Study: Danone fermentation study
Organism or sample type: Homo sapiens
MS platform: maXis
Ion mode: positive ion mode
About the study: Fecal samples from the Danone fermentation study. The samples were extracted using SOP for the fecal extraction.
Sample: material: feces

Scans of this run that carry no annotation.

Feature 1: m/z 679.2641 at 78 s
365.135; 100
337.102; 33
366.142; 16
338.108; 9
367.137; 7
160.990; 3
337.047; 3
245.110; 2
326.268; 2
391.075; 2
594.105; 2
208.097; 2
262.952; 2
335.359; 2

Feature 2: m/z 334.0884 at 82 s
149.059; 100
150.062; 14
105.030; 11
106.034; 4
245.063; 3
276.130; 3
281.910; 3
164.927; 3
205.077; 3
247.074; 3
179.001; 2
178.959; 2
215.019; 2
263.878; 2

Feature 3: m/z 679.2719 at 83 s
365.136; 100
337.104; 39
366.138; 12
338.109; 6
367.142; 4
147.048; 3
339.107; 3
526.618; 2
533.538; 2
553.100; 2
218.068; 2
234.939; 2
364.355; 2
677.282; 2

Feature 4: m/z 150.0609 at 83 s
105.032; 100
150.063; 55
132.004; 10
134.013; 9
146.030; 9
84.961; 8
106.036; 7
135.048; 6
131.983; 6
128.019; 6
133.080; 6
105.100; 5

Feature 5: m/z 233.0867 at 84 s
209.061; 100
215.020; 40
221.976; 35
180.072; 31
84.080; 24
188.993; 23
204.018; 19
216.025; 18
217.143; 18
86.061; 16
160.991; 16
105.030; 16
150.981; 15
86.974; 14

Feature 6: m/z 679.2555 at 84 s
365.135; 100
337.104; 50
338.107; 15
366.138; 12
367.138; 5
365.027; 3
139.038; 3
552.360; 2
339.103; 2
436.042; 2
538.307; 2
323.946; 2
365.076; 2
366.233; 2

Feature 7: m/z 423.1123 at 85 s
291.087; 100
139.039; 58
292.087; 25
165.056; 24
123.042; 20
223.091; 13
140.038; 12
293.092; 12
249.075; 11
180.996; 11
161.056; 11
357.223; 11
209.126; 10
347.037; 10

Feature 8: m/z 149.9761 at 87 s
149.977; 100
105.032; 67
106.034; 22
77.034; 20
127.028; 10
131.917; 9
123.041; 9
134.009; 8
99.003; 8
107.024; 7
80.991; 7
134.955; 7
128.983; 6

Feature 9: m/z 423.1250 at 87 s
291.087; 100
139.035; 48
292.091; 22
147.041; 14
123.042; 14
405.121; 9
393.029; 9
362.015; 8
265.009; 8
351.052; 8
180.989; 7
225.107; 7
255.063; 7
283.962; 7

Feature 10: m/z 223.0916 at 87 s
223.093; 100
159.965; 21
180.956; 11
197.028; 10
186.007; 9
139.037; 7
213.054; 7
198.974; 7
107.085; 7
172.952; 7
200.971; 7
81.032; 6
152.948; 6
165.040; 6

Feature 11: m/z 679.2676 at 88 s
365.135; 100
337.103; 48
366.137; 29
338.107; 10
339.108; 4
367.143; 3
285.069; 2
554.109; 2
257.029; 2
363.001; 2
197.013; 2
488.156; 2
359.680; 2
280.912; 1

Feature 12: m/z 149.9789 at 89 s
149.976; 100
105.032; 36
89.061; 6
77.038; 5
126.995; 5
128.019; 3
104.141; 3
106.034; 3

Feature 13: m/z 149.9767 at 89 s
149.976; 100
105.032; 60
106.035; 8
147.036; 4
79.051; 4
146.029; 4
148.037; 4
106.001; 3
134.954; 3
144.961; 3
131.999; 2

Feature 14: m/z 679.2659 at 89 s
365.136; 100
337.103; 75
366.137; 37
338.099; 6
359.289; 3
556.675; 3
365.671; 3
229.975; 3
421.981; 3
598.049; 2
206.051; 2
636.720; 2
210.904; 2
379.059; 2

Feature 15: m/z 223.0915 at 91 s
223.094; 100
153.082; 10
172.953; 9
125.097; 9
152.948; 8
180.945; 8
197.007; 8
208.972; 7
155.037; 7
106.038; 7
139.078; 6
176.052; 6
182.900; 6
113.963; 5

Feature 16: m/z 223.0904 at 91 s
223.092; 100
159.969; 11
179.966; 8
190.960; 8
176.987; 8
179.008; 7
215.027; 7
150.057; 6
177.949; 6
196.977; 5
159.952; 5
177.996; 4

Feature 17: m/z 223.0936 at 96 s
223.092; 100
215.016; 9
205.064; 7
181.081; 7
199.011; 7
126.996; 6
134.938; 6
154.980; 5
204.152; 5
124.047; 5
74.973; 5
105.033; 5
182.981; 5

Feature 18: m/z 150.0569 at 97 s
105.030; 100
147.040; 11
133.022; 11
147.015; 10
90.904; 10
84.958; 8
138.043; 8
95.046; 6
106.035; 6
134.948; 6
146.027; 5

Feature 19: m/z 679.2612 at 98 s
365.135; 100
337.105; 54
366.140; 29
338.110; 20
367.138; 3
338.053; 3
501.109; 3
313.694; 3
337.056; 3
257.144; 3
361.104; 3
196.984; 2
331.971; 2
354.208; 2

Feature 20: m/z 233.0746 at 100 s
233.077; 100
105.032; 19
106.037; 6
215.023; 4
197.011; 4
209.064; 4
210.938; 4
136.948; 3
126.891; 3
194.959; 3
158.997; 3
209.039; 3
218.066; 2
120.992; 2

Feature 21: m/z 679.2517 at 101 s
365.136; 100
337.104; 55
366.137; 26
338.105; 12
368.144; 3
365.453; 2
456.970; 2
426.101; 2
666.330; 2
457.903; 2
562.161; 2
406.897; 2
223.062; 2
576.998; 2

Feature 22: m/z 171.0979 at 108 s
171.097; 100
142.058; 21
136.084; 13
86.976; 11
148.023; 11
123.987; 10
153.093; 9
143.059; 8
81.073; 8
161.990; 8
98.028; 7
130.009; 7
88.951; 7
94.032; 7

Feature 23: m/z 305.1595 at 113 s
305.158; 100
137.059; 26
303.086; 15
105.032; 12
303.265; 12
273.120; 10
129.049; 9
229.039; 9
271.172; 9
249.094; 8
283.007; 8
289.259; 8
153.068; 8
174.053; 7

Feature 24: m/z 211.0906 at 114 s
149.057; 100
105.034; 29
211.093; 18
168.119; 9
99.006; 7
97.991; 6
135.043; 6
99.040; 5
145.001; 5
165.121; 5
110.972; 5
137.060; 5
153.021; 4
163.071; 4

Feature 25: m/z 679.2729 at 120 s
365.137; 100
337.104; 39
366.139; 14
338.113; 7
367.145; 4
339.120; 3
469.133; 2
366.080; 2
637.314; 2
185.077; 2
391.084; 2
489.972; 2
296.100; 2
410.144; 2

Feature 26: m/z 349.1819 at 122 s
349.182; 100
185.080; 40
186.086; 10
153.057; 7
154.059; 6
125.057; 5
153.120; 4
144.996; 3
170.055; 3
267.054; 3
195.990; 3
288.144; 3
167.069; 3
181.145; 3

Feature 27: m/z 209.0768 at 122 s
209.078; 100
105.032; 48
149.059; 37
89.058; 16
153.086; 11
167.065; 11
130.997; 10
140.975; 10
191.071; 9
97.993; 9
191.093; 8
148.995; 8
151.037; 8
176.982; 8

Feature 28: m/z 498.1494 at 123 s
185.079; 100
115.036; 33
227.097; 22
209.076; 20
317.128; 20
153.053; 18
133.046; 15
281.104; 15
233.077; 14
154.058; 14
337.118; 14
299.105; 13
343.060; 12
338.112; 11

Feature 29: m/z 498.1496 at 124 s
185.081; 100
498.153; 31
186.083; 19
153.056; 13
227.091; 9
197.079; 9
259.062; 9
115.039; 9
281.105; 8
337.102; 8
348.136; 7
125.057; 7
406.132; 6
209.078; 6

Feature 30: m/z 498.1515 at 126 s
185.080; 100
498.147; 32
141.018; 19
170.056; 19
209.085; 16
331.211; 15
337.116; 15
133.046; 15
194.063; 14
365.129; 14
123.098; 14
197.083; 13
163.072; 13
155.031; 12
